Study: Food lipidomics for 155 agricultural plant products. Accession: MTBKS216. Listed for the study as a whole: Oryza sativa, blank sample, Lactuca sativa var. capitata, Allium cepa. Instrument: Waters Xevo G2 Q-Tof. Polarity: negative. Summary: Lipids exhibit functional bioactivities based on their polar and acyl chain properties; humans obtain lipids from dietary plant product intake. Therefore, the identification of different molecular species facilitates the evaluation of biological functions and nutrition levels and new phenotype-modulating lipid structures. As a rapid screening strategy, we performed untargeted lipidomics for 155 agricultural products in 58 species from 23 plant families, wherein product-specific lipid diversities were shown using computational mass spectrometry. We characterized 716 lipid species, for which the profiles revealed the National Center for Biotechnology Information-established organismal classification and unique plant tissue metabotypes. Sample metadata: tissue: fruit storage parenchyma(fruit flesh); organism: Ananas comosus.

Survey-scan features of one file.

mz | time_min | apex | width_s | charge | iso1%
892.665 | 5.53 | 3.5e3 | 4 | - | -
920.696 | 5.53 | 9.5e2 | 2 | - | -
697.484 | 5.53 | 8.8e2 | 2 | - | -
158.975 | 5.54 | 1.9e3 | 25 | - | -
1071.722 | 5.55 | 8.1e2 | 4 | - | -
320.714 | 5.55 | 7.4e2 | 2 | - | -
176.843 | 5.56 | 2.1e3 | 38 | - | -
798.605 | 5.58 | 1.0e3 | 4 | - | -
889.670 | 5.58 | 9.4e2 | 5 | 1 | 64
697.487 | 5.58 | 7.1e2 | 5 | 1 | 49
862.651 | 5.58 | 1.3e3 | 4 | 1 | 41
872.684 | 5.58 | 2.0e3 | 3 | - | -
674.482 | 5.61 | 9.6e2 | 3 | - | -
884.659 | 5.64 | 9.2e2 | 2 | - | -
874.650 | 5.67 | 1.1e3 | 6 | - | -
671.463 | 5.67 | 9.2e2 | 3 | - | -
1026.739 | 5.67 | 7.2e2 | 4 | - | -
881.658 | 5.68 | 9.8e2 | 4 | - | -
901.677 | 5.68 | 8.9e2 | 2 | - | -
775.645 | 5.69 | 1.0e3 | 2 | - | -
1025.728 | 5.69 | 9.0e2 | 6 | - | -
180.840 | 5.69 | 9.7e2 | 3 | - | -
884.676 | 5.70 | 2.0e3 | 4 | 1 | 77
748.625 | 5.70 | 1.2e3 | 3 | 1 | 50
158.977 | 5.70 | 1.3e3 | 4 | - | -
904.709 | 5.70 | 8.6e2 | 4 | - | -
873.630 | 5.71 | 1.5e3 | 1 | - | -
901.668 | 5.72 | 9.8e2 | 3 | 1 | 62
758.655 | 5.72 | 8.0e2 | 5 | - | -
695.462 | 5.72 | 1.1e3 | 3 | - | -
673.481 | 5.73 | 1.4e3 | 5 | - | -
885.641 | 5.74 | 9.2e2 | 3 | - | -
968.672 | 5.75 | 1.1e3 | 5 | - | -
700.502 | 5.75 | 7.9e2 | 4 | - | -
907.683 | 5.76 | 2.0e3 | 4 | 1 | 77
916.707 | 5.76 | 4.9e3 | 5 | 1 | 57
824.618 | 5.76 | 1.9e3 | 6 | - | -
1030.690 | 5.76 | 1.4e3 | 5 | 1 | 80
933.699 | 5.76 | 2.7e3 | 5 | 1 | 74
870.698 | 5.76 | 1.8e3 | 5 | 1 | 62
906.681 | 5.77 | 4.1e3 | 4 | - | -
1073.733 | 5.78 | 2.0e3 | 5 | - | -
133.012 | 5.78 | 9.6e2 | 2 | - | -
1002.746 | 5.79 | 1.4e3 | 6 | 1 | 53
673.483 | 5.79 | 1.4e3 | 6 | - | -
1063.697 | 5.79 | 1.1e3 | 3 | - | -
1074.738 | 5.80 | 1.5e3 | 4 | - | -
674.486 | 5.81 | 8.4e2 | 6 | - | -
877.670 | 5.82 | 8.3e2 | 3 | 1 | 46
1003.760 | 5.82 | 8.2e2 | 2 | - | -
872.636 | 5.83 | 2.4e3 | 15 | - | -
886.691 | 5.83 | 1.3e3 | 3 | 1 | 63
870.616 | 5.83 | 1.1e3 | 1 | - | -
1000.682 | 5.83 | 9.8e2 | 1 | - | -
671.460 | 5.83 | 9.2e2 | 9 | 1 | 32
697.481 | 5.84 | 7.7e2 | 6 | - | -
673.501 | 5.84 | 7.3e2 | 2 | - | -
700.500 | 5.86 | 7.5e2 | 4 | - | -
729.646 | 5.86 | 7.5e2 | 4 | - | -
718.612 | 5.87 | 1.5e3 | 3 | - | -
109.039 | 5.87 | 1.4e3 | 2 | - | -
180.842 | 5.87 | 9.1e2 | 2 | - | -
728.638 | 5.88 | 1.5e3 | 3 | - | -
842.623 | 5.88 | 9.8e2 | 3 | - | -
870.625 | 5.88 | 8.5e2 | 6 | - | -
720.615 | 5.88 | 8.3e2 | 1 | - | -
133.014 | 5.88 | 1.3e3 | 9 | - | -
673.474 | 5.88 | 1.3e3 | 3 | - | -
843.627 | 5.88 | 1.0e3 | 4 | 1 | 57
158.973 | 5.89 | 1.7e3 | 3 | - | -
745.634 | 5.89 | 1.4e3 | 3 | - | -
697.482 | 5.89 | 7.8e2 | 5 | - | -
176.844 | 5.89 | 1.6e3 | 18 | - | -
682.630 | 5.89 | 1.1e3 | 2 | - | -
674.504 | 5.90 | 7.6e2 | 2 | - | -
699.494 | 5.92 | 1.7e3 | 7 | - | -
915.691 | 5.93 | 1.0e3 | 5 | - | -
888.666 | 5.93 | 1.2e3 | 3 | 1 | 51
762.632 | 5.93 | 8.0e2 | 4 | - | -
1027.743 | 5.93 | 2.1e3 | 4 | 1 | 68
898.698 | 5.93 | 2.1e3 | 4 | 1 | 65
115.004 | 5.93 | 8.1e2 | 1 | - | -
884.644 | 5.94 | 9.6e2 | 2 | - | -
700.500 | 5.94 | 7.0e2 | 11 | - | -
886.649 | 5.94 | 8.0e2 | 4 | - | -
873.636 | 5.95 | 9.3e2 | 5 | 1 | 67
888.674 | 5.95 | 9.3e2 | 3 | - | -
789.657 | 5.96 | 7.8e2 | 3 | 1 | 52
883.671 | 5.96 | 1.2e3 | 3 | - | -
884.662 | 5.98 | 9.8e2 | 2 | 1 | 73
1027.758 | 5.99 | 9.6e2 | 1 | - | -
845.650 | 6.01 | 2.4e3 | 5 | - | -
1087.750 | 6.01 | 8.1e2 | 3 | - | -
180.841 | 6.02 | 9.4e2 | 5 | - | -
697.474 | 6.02 | 8.1e2 | 6 | - | -
846.652 | 6.03 | 1.6e3 | 4 | - | -
673.481 | 6.03 | 1.5e3 | 3 | - | -
1088.747 | 6.04 | 9.4e2 | 2 | - | -
827.633 | 6.05 | 2.3e3 | 7 | 1 | 35
1004.774 | 6.06 | 9.0e2 | 4 | - | -
826.629 | 6.06 | 3.9e3 | 8 | - | -
900.717 | 6.06 | 1.3e3 | 3 | 1 | 59
671.456 | 6.07 | 7.5e2 | 5 | - | -
669.450 | 6.08 | 9.3e2 | 21 | - | -
1075.744 | 6.10 | 1.0e3 | 3 | 1 | 56
702.617 | 6.11 | 1.6e3 | 4 | 1 | 56
828.633 | 6.11 | 7.6e2 | 2 | 1 | 34
712.645 | 6.12 | 4.3e3 | 4 | 1 | 50
729.636 | 6.12 | 2.5e3 | 4 | 1 | 38
1005.767 | 6.12 | 7.5e2 | 5 | - | -
871.662 | 6.13 | 2.3e3 | 4 | - | -
742.653 | 6.13 | 1.3e3 | 4 | - | -
180.839 | 6.13 | 1.3e3 | 8 | - | -
699.502 | 6.13 | 1.1e3 | 2 | - | -
695.471 | 6.13 | 8.8e2 | 2 | - | -
696.474 | 6.13 | 8.7e2 | 2 | 1 | 57
876.668 | 6.15 | 7.9e2 | 3 | - | -
1003.745 | 6.15 | 5.2e3 | 5 | 1 | 75
849.631 | 6.16 | 8.3e2 | 2 | - | -
1005.752 | 6.18 | 1.7e3 | 6 | - | -
849.640 | 6.18 | 1.3e3 | 3 | 1 | 58
876.650 | 6.19 | 8.2e2 | 5 | - | -
859.669 | 6.19 | 5.8e3 | 5 | 1 | 62
671.470 | 6.19 | 8.2e2 | 6 | - | -
158.975 | 6.20 | 2.0e3 | 26 | 1 | 16
849.626 | 6.21 | 1.1e3 | 2 | - | -
1029.761 | 6.21 | 4.5e3 | 6 | 1 | 90
133.014 | 6.22 | 1.0e3 | 14 | - | -
669.446 | 6.22 | 8.4e2 | 7 | - | -
100.933 | 6.24 | 3.1e3 | 8 | - | -
673.484 | 6.24 | 1.1e3 | 11 | - | -
697.487 | 6.25 | 7.5e2 | 2 | - | -
115.002 | 6.25 | 8.0e2 | 2 | - | -
981.788 | 6.26 | 7.3e2 | 1 | - | -
176.843 | 6.26 | 2.1e3 | 8 | - | -
671.470 | 6.26 | 7.5e2 | 3 | - | -
1101.761 | 6.27 | 8.0e2 | 3 | - | -
902.668 | 6.27 | 7.2e2 | 3 | 1 | 61
885.682 | 6.28 | 5.3e3 | 4 | 1 | 50
980.771 | 6.28 | 9.0e2 | 1 | - | -
886.677 | 6.29 | 3.1e3 | 3 | 1 | 35
875.648 | 6.30 | 1.3e3 | 6 | 1 | 46
699.500 | 6.31 | 1.2e3 | 7 | - | -
671.459 | 6.33 | 8.4e2 | 3 | 1 | 38
1007.790 | 6.33 | 7.4e2 | 3 | - | -
840.648 | 6.35 | 9.0e2 | 5 | - | -
828.648 | 6.36 | 2.2e3 | 5 | 1 | 57
746.638 | 6.36 | 9.1e2 | 2 | - | -
673.481 | 6.37 | 1.3e3 | 12 | - | -
743.650 | 6.37 | 1.2e3 | 3 | 1 | 40
671.472 | 6.37 | 9.4e2 | 4 | - | -
726.659 | 6.38 | 1.9e3 | 4 | 1 | 57
716.635 | 6.38 | 9.6e2 | 3 | - | -
1005.760 | 6.41 | 1.1e4 | 5 | 1 | 70
1068.759 | 6.41 | 1.2e3 | 5 | 1 | 42
1104.740 | 6.41 | 7.4e2 | 3 | - | -
699.492 | 6.44 | 1.2e3 | 5 | - | -
1091.751 | 6.44 | 9.6e2 | 4 | - | -
176.845 | 6.46 | 1.5e3 | 4 | - | -
1033.777 | 6.47 | 1.7e3 | 4 | 1 | 22
673.487 | 6.47 | 8.6e2 | 2 | - | -
669.450 | 6.47 | 7.8e2 | 5 | - | -
1031.775 | 6.48 | 5.0e3 | 5 | 1 | 61
699.499 | 6.48 | 8.1e2 | 4 | - | -
674.480 | 6.50 | 7.3e2 | 3 | - | -
109.041 | 6.52 | 7.2e2 | 5 | - | -
673.481 | 6.53 | 1.0e3 | 6 | - | -
133.013 | 6.54 | 1.3e3 | 3 | - | -
671.465 | 6.54 | 7.7e2 | 5 | - | -
299.202 | 6.56 | 1.2e3 | 2 | - | -
695.461 | 6.56 | 8.0e2 | 6 | - | -
178.842 | 6.57 | 2.8e3 | 27 | - | -
700.496 | 6.58 | 8.2e2 | 4 | 1 | 24
669.450 | 6.60 | 7.2e2 | 6 | 1 | 38
757.665 | 6.60 | 9.6e2 | 3 | - | -
740.677 | 6.61 | 1.3e3 | 4 | 1 | 58
1019.776 | 6.62 | 7.6e2 | 2 | 1 | 96
699.500 | 6.63 | 8.3e2 | 2 | - | -
195.807 | 6.63 | 7.2e2 | 1 | - | -
180.841 | 6.64 | 1.1e3 | 5 | - | -
1057.792 | 6.64 | 8.0e2 | 3 | - | -
855.661 | 6.64 | 7.1e2 | 1 | - | -
699.495 | 6.65 | 8.6e2 | 5 | - | -
1007.776 | 6.69 | 6.0e3 | 5 | 1 | 70
133.015 | 6.69 | 1.2e3 | 4 | - | -
1070.772 | 6.69 | 9.8e2 | 4 | - | -
1009.779 | 6.71 | 1.3e3 | 5 | - | -
180.841 | 6.72 | 1.2e3 | 4 | - | -
180.838 | 6.72 | 1.4e3 | 4 | - | -
673.482 | 6.72 | 1.1e3 | 10 | - | -
671.456 | 6.74 | 7.7e2 | 3 | - | -
673.476 | 6.75 | 1.1e3 | 3 | - | -
699.490 | 6.76 | 8.2e2 | 3 | - | -
1033.787 | 6.78 | 3.7e3 | 4 | 1 | 74
699.498 | 6.79 | 8.5e2 | 4 | 1 | 54
1033.797 | 6.81 | 3.2e3 | 5 | - | -
320.718 | 6.84 | 9.6e2 | 2 | - | -
673.476 | 6.84 | 1.0e3 | 7 | - | -
669.460 | 6.84 | 7.0e2 | 7 | - | -
671.467 | 6.87 | 8.3e2 | 2 | 1 | 66
